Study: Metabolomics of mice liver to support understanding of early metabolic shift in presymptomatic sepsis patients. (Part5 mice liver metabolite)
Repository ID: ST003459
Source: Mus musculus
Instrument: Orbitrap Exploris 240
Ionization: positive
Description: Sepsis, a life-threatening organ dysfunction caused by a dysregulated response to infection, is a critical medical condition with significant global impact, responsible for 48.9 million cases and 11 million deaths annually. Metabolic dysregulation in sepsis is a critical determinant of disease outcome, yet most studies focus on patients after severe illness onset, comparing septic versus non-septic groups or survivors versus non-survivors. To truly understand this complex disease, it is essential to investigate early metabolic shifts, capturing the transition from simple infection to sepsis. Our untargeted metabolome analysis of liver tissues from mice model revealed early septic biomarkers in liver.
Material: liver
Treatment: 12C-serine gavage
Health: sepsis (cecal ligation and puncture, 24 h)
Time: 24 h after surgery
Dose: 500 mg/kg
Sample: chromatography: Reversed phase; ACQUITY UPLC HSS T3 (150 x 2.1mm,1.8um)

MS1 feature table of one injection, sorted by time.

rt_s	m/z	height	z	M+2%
443	876.475	7.6e5	-	-
443	808.848	5.1e5	-	-
443	783.365	1.5e6	-	-
444	758.795	1.3e6	-	-
444	183.138	9.1e5	-	-
444	570.341	7.7e5	-	-
445	885.629	1.2e6	-	-
445	788.809	1.2e6	-	-
445	775.049	1.1e6	-	-
445	805.188	1.4e6	-	-
445	715.613	8.9e5	-	-
446	796.490	1.3e6	-	-
446	191.972	4.7e5	-	-
448	309.227	1.3e6	-	-
448	723.412	1.1e6	-	-
449	203.086	7.7e5	-	-
449	826.793	1.5e6	-	-
450	963.544	1.4e6	-	-
450	799.035	8.7e5	-	-
453	222.068	1.3e6	-	-
453	212.165	1.2e6	-	-
454	236.072	1.1e6	-	-
454	158.027	1.1e6	-	-
455	807.532	3.5e5	-	-
455	268.188	8.8e5	-	-
455	90.977	4.1e5	-	-
457	203.128	1.5e6	-	-
457	225.110	6.2e5	-	-
457	185.117	3.9e5	-	-
458	181.122	1.2e6	-	-
458	505.317	7.4e5	-	-
459	381.254	1.2e6	-	-
459	205.143	1.1e6	-	-
459	852.133	6.7e5	-	-
460	819.652	1.4e6	-	-
460	186.149	5.3e5	-	-
461	257.222	1.1e6	-	-
461	337.116	8.0e5	-	-
461	315.134	6.8e5	-	-
461	367.269	5.9e5	-	-
